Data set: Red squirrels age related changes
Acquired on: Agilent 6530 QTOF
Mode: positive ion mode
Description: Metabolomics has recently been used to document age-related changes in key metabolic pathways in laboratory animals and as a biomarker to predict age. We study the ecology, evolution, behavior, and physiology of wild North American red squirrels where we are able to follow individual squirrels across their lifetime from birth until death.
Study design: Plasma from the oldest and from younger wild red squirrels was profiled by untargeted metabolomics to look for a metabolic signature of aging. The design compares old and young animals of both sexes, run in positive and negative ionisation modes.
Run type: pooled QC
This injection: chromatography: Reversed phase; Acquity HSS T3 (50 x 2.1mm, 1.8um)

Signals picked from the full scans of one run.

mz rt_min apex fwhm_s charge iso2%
253.142 14.66 7.0e3 6 - -
214.180 14.66 4.8e3 6 1 -
143.995 14.66 2.7e3 5 - -
422.129 14.66 2.6e3 5 1 -
677.370 14.67 3.6e3 15 2 -
236.162 14.67 3.3e3 6 - -
263.126 14.69 2.4e3 5 - -
261.111 14.72 8.2e3 6 1 -
143.960 14.76 6.7e3 22 - -
474.247 14.80 2.7e3 13 3 -
213.147 14.81 1.2e4 7 - -
245.079 14.81 1.2e4 5 1 -
149.021 14.81 9.0e3 5 - -
223.099 14.81 4.8e3 3 - -
696.898 14.82 2.4e3 14 2 -
97.969 14.83 6.4e3 365 1 -
699.383 14.83 3.9e3 12 2 -
473.915 14.83 3.6e3 14 - -
191.163 14.84 2.6e3 7 - -
238.178 14.85 4.9e3 4 - -
216.195 14.85 3.8e3 5 1 -
472.260 14.85 3.2e3 13 - -
535.252 14.85 2.8e3 6 - -
140.994 14.85 2.6e3 11 - -
319.227 14.85 2.6e3 4 - -
301.215 14.86 3.5e3 5 - -
677.386 14.87 2.6e3 10 - -
168.983 14.96 3.2e3 216 - -
699.399 14.97 2.5e3 12 2 -
207.136 14.98 2.7e3 6 - -
140.988 14.98 2.4e3 7 - -
129.984 14.98 2.4e3 6 - -
718.910 14.99 2.6e3 14 2 -
486.935 15.00 4.0e3 14 3 -
488.590 15.02 4.1e3 14 3 -
721.400 15.02 3.1e3 14 2 -
267.205 15.03 3.5e3 5 - -
301.216 15.04 4.4e3 5 1 15
535.252 15.04 3.5e3 7 1 -
209.120 15.05 3.7e3 5 - -
249.113 15.05 2.6e3 5 1 -
170.986 15.08 2.3e3 34 - -
239.126 15.09 1.2e4 5 1 -
199.134 15.10 6.2e3 5 - -
142.966 15.11 6.5e3 638 - -
316.248 15.11 3.7e3 5 - -
233.152 15.14 1.1e4 5 1 -
515.285 15.14 4.8e3 5 - -
537.267 15.14 3.9e3 6 1 -
193.158 15.14 3.1e3 5 - -
321.243 15.15 3.7e3 5 1 -
177.055 15.16 7.4e3 5 - -
223.099 15.16 4.0e3 5 - -
235.133 15.16 3.0e3 4 - -
503.266 15.17 4.1e3 14 - -
501.611 15.17 4.0e3 14 3 -
516.286 15.17 3.3e3 6 - -
149.011 15.17 2.9e3 4 - -
740.924 15.19 2.3e3 12 2 -
743.411 15.20 3.0e3 11 2 -
503.601 15.20 2.8e3 15 3 -
347.186 15.21 2.4e3 5 1 -
153.127 15.21 1.0e4 5 1 -
316.109 15.21 9.1e3 6 1 -
135.114 15.21 7.8e3 6 1 -
275.124 15.21 7.4e3 6 1 -
269.112 15.21 7.2e3 7 1 -
273.129 15.21 4.8e3 6 - -
515.236 15.21 4.7e3 3 - -
729.412 15.21 4.7e3 4 1 16
135.559 15.21 4.7e3 5 - -
521.239 15.21 3.5e3 5 1 -
330.078 15.22 9.0e3 5 - -
365.209 15.22 8.6e3 4 2 -
505.275 15.22 8.5e3 4 1 -
129.054 15.22 4.5e3 6 - -
514.225 15.22 4.4e3 4 - -
258.120 15.22 3.2e3 4 2 -
177.127 15.22 3.1e3 5 - -
485.282 15.22 3.1e3 4 - -
533.244 15.28 2.3e3 5 1 -
369.154 15.32 6.3e3 4 1 -
517.942 15.34 4.5e3 9 3 -
344.243 15.34 3.7e3 7 - -
516.287 15.37 4.3e3 14 3 -
129.985 15.39 2.4e3 30 - -
143.032 15.40 2.9e3 36 - -
140.989 15.41 2.6e3 7 - -
182.985 15.43 1.1e4 675 - -
180.136 15.44 1.1e4 6 1 -
255.158 15.46 3.8e3 7 - -
223.131 15.46 2.7e3 8 - -
149.004 15.47 3.2e3 130 - -
328.249 15.48 1.1e4 5 1 -
530.962 15.49 4.2e3 13 1 -
477.215 15.50 3.1e3 4 1 -
532.617 15.51 4.0e3 14 3 -
531.296 15.52 3.2e3 15 3 -
143.993 15.54 2.9e3 3 - -
207.136 15.56 5.4e3 6 1 -
